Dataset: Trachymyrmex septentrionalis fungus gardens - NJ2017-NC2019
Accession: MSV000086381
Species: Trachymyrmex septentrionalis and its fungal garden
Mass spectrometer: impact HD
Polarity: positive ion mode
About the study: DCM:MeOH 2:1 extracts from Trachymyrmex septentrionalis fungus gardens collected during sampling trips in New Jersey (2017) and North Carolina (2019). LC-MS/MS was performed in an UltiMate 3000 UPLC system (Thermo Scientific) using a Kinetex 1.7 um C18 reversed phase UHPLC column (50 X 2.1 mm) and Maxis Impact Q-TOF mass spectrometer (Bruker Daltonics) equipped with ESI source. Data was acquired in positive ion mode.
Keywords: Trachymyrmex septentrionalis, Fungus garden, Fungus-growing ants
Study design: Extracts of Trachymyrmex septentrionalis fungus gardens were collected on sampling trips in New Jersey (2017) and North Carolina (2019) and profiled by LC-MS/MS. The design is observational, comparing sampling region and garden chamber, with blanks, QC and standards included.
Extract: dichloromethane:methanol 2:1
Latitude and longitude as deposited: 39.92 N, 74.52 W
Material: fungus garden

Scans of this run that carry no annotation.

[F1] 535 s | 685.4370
135.0957	3
196.0517	3
356.0680	3
359.0208	4
429.0828	5
682.2841	3
682.5715	5
683.2878	3
683.4540	5
683.5371	8
683.6310	4
685.4370	100

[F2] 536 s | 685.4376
125.0327	4
195.0817	4
356.0667	4
359.0154	5
682.4359	4
682.5775	8
683.4094	4
683.5769	8
683.6357	5
685.4371	100

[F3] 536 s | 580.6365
269.2906	4
282.3034	4
296.3228	19
297.3212	5
324.3518	18
325.3554	8
352.3856	8
577.3033	4
577.3499	3
577.5020	6
578.4863	4
578.6028	6
578.6602	10
580.6370	100

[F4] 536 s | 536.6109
251.1131	2
256.2500	12
282.2651	4
283.2513	6
284.2821	7
284.3221	3
311.2847	9
518.5308	4
519.5325	4
533.3046	2
533.4529	2
534.4641	3
534.5892	2
536.6104	100

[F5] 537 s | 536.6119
208.1930	2
256.2483	10
274.2610	3
282.2668	3
283.2549	6
284.2849	6
284.3189	2
296.3185	2
311.2851	9
518.5261	4
533.2938	2
533.4573	2
534.4989	3
536.6110	100

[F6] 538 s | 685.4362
282.2677	4
682.2758	4
682.5753	6
682.6243	7
683.4506	6
683.5224	7
683.5746	7
683.6329	11
685.4365	100

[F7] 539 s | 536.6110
209.0598	2
256.2507	15
282.2719	4
282.3040	2
283.2532	4
284.2840	8
284.3194	3
309.1552	2
311.2830	10
518.5305	4
519.5332	1
533.5013	2
534.4790	4
536.6110	100

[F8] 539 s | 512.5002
228.2155	13
237.0958	9
256.2502	100
257.2534	17
283.2499	89
284.2595	13
311.2846	7
337.3037	17
450.4660	13
451.4728	6
492.4810	7
509.2717	6
510.3344	7
512.5021	58

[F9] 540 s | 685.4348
205.1045	3
209.0606	4
319.2155	4
381.1925	5
682.5934	6
683.4503	3
683.5504	10
683.5949	10
683.6439	6
685.4358	100

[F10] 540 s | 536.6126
165.0699	2
208.1912	2
237.0929	2
256.2500	10
282.2625	3
283.2503	5
284.2838	4
284.3194	2
311.2833	10
518.5168	2
533.3085	2
533.4089	1
534.4728	2
536.6115	100

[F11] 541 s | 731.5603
319.2139	13
433.3033	100
434.3074	31
729.5435	44
731.5593	50

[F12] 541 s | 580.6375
268.2880	6
296.3218	8
297.3199	7
310.3419	4
311.2856	4
324.3535	15
325.3568	7
352.3881	4
562.6221	5
563.6323	5
577.3481	4
578.4870	7
578.6559	7
580.6372	100

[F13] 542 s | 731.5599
319.2129	14
433.3026	100
434.3080	26
435.3133	6
729.5437	43
731.5602	44

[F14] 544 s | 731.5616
319.2141	16
433.3020	100
434.3062	32
435.3041	4
729.5453	35
731.5596	54

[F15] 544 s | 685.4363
195.0811	4
282.2738	4
369.1811	3
459.3158	6
682.3038	4
682.5643	6
683.4047	3
683.5538	13
683.6023	7
685.4380	100

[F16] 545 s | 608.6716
181.0622	6
296.3207	21
297.3229	8
300.3172	3
310.3103	3
352.3854	24
353.3867	10
605.4114	3
605.4561	3
605.5364	3
606.4737	4
606.6433	5
606.6899	7
608.6686	100

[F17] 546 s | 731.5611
319.2160	14
321.2302	5
433.3020	100
434.3058	27
435.3094	6
729.5439	38
731.5609	49

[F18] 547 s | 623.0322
331.9439	12
351.9515	9
393.9620	22
413.9711	15
415.9675	14
455.9840	22
457.9805	7
475.9898	21
477.9853	35
540.0042	77
541.0074	10
558.0158	24
620.7078	13
623.0311	100

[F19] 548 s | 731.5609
184.0528	5
319.2159	14
320.2154	6
321.2329	4
433.3019	100
434.3054	29
435.3088	5
687.4412	5
712.5443	5
713.5413	4
729.5425	53
731.5597	59

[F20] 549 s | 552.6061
296.3196	52
297.3243	13
298.3254	2
300.3139	6
534.5960	6
550.6279	13
552.6054	100

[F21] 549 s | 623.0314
289.9312	7
331.9444	11
351.9525	7
393.9632	21
413.9706	15
415.9669	14
455.9827	17
475.9897	19
477.9864	38
540.0038	96
541.0054	9
558.0147	27
620.7083	9
623.0321	100

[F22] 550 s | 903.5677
520.2426	26
547.2686	21
575.2637	71
576.2668	28
591.2596	89
592.2626	33
593.2708	16
606.2829	40
607.2844	16
661.3027	56
662.3057	25
883.5419	22
901.5502	100
903.5651	93

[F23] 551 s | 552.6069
296.3197	59
297.3240	13
300.3161	7
534.5972	8
535.5966	3
550.6279	20
552.6056	100

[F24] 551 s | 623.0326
290.9191	6
331.9427	13
351.9514	9
393.9631	22
413.9695	15
415.9654	10
455.9847	16
475.9902	23
477.9852	35
540.0038	95
541.0041	9
558.0146	32
620.7040	6
623.0308	100

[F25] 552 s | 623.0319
289.9332	5
331.9455	9
351.9514	7
393.9617	17
413.9697	14
415.9675	11
455.9813	13
475.9893	15
477.9851	32
540.0044	83
541.0069	9
558.0159	26
620.7106	5
623.0313	100

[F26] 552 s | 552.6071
184.0553	2
296.3196	59
297.3251	13
300.3156	4
534.5955	8
535.5984	4
550.6269	16
552.6061	100

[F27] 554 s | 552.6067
268.2864	2
282.3035	3
296.3203	49
297.3242	17
298.3305	3
300.3134	4
301.3213	2
324.3570	2
534.5936	8
535.5974	5
550.6260	15
552.6063	100

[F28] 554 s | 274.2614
88.0455	11
106.0583	7
124.0598	4
135.0551	4
212.2184	5
230.1261	4
230.2316	6
254.2350	14
256.2511	16
257.2517	7
272.2480	4
274.2602	100

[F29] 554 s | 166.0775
83.0294	21
107.0318	8
121.0635	6
123.0673	12
124.0620	100
125.0477	5
125.0627	6
148.0626	6
149.0463	5

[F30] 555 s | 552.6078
184.0549	5
282.3039	2
296.3198	54
297.3249	10
300.3160	6
301.3237	3
534.5924	7
535.5928	4
550.6284	16
552.6057	100

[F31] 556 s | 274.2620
86.0310	5
88.0460	10
106.0583	16
148.0606	4
212.2193	7
230.1259	8
254.2339	11
256.2487	18
257.2498	5
272.2201	5
272.2449	8
274.2613	100

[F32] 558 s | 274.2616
71.0515	6
88.0439	5
100.0465	5
106.0584	10
148.0647	4
212.2191	7
230.1253	9
254.2380	13
256.2505	20
272.1566	6
272.2455	10
274.2601	100

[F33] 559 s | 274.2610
88.0461	7
106.0583	7
148.0618	5
230.1259	6
254.2330	7
256.2523	16
274.2614	100

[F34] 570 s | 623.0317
289.9313	7
331.9436	10
351.9521	9
393.9643	22
413.9700	15
415.9669	14
455.9813	18
457.9787	7
475.9893	24
477.9847	38
540.0041	97
541.0057	11
558.0147	32
623.0319	100

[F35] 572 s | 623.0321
289.9315	7
331.9443	11
351.9532	7
393.9636	19
413.9714	14
415.9659	10
455.9830	16
457.9779	5
475.9903	17
477.9855	34
540.0034	87
541.0057	11
558.0150	29
623.0316	100

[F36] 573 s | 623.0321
289.9312	5
331.9446	9
351.9513	7
393.9638	20
413.9721	13
415.9667	12
455.9820	18
457.9791	6
475.9901	18
477.9859	33
540.0043	91
541.0072	9
558.0159	28
623.0318	100

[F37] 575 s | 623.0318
289.9313	6
331.9438	12
351.9538	7
393.9635	21
413.9712	15
415.9668	13
455.9839	19
457.9782	7
475.9907	22
477.9856	38
540.0038	100
541.0077	10
558.0151	33
623.0313	100

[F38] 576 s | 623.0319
289.9315	8
331.9438	15
351.9513	10
393.9641	24
413.9707	18
415.9665	14
455.9830	20
457.9787	7
475.9897	27
477.9855	41
540.0042	100
541.0078	9
558.0156	36
623.0316	99
